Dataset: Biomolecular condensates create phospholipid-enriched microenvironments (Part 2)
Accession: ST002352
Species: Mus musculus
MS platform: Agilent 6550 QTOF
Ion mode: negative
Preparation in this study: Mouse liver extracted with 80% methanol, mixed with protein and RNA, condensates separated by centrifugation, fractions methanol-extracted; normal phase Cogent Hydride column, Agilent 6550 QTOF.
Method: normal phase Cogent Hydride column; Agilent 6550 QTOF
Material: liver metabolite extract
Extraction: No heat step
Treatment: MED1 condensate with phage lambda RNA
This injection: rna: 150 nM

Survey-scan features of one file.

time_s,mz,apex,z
516,130.088,2.5e5,-
517,133.015,2.9e6,1
517,115.004,1.3e5,-
517,236.989,1.1e5,-
519,329.039,1.0e5,-
522,147.030,4.4e5,-
522,88.988,1.7e5,-
522,129.019,5.7e4,-
522,288.951,5.0e4,-
526,194.906,2.0e5,-
528,117.020,1.1e6,1
528,272.089,5.3e5,-
528,273.084,8.6e4,-
528,73.029,5.9e4,-
529,130.088,1.3e5,-
530,172.026,5.8e4,-
531,190.037,1.4e6,1
532,176.057,3.4e5,-
532,549.834,6.8e4,2
532,868.606,6.2e4,1
533,864.576,2.2e5,1
533,115.921,2.2e5,-
533,547.820,1.9e5,2
535,231.063,1.3e5,-
535,132.924,6.5e4,-
537,840.575,2.0e5,1
537,116.928,1.7e5,-
537,535.819,1.7e5,2
537,130.945,1.3e5,-
537,468.129,1.1e5,-
537,838.559,5.6e4,1
538,100.934,8.5e4,-
538,273.075,6.4e4,-
538,534.811,4.8e4,2
540,307.115,8.4e4,-
541,536.826,8.8e4,2
542,842.589,9.1e4,1
542,844.606,7.9e4,1
542,537.835,7.4e4,2
546,218.079,6.3e5,1
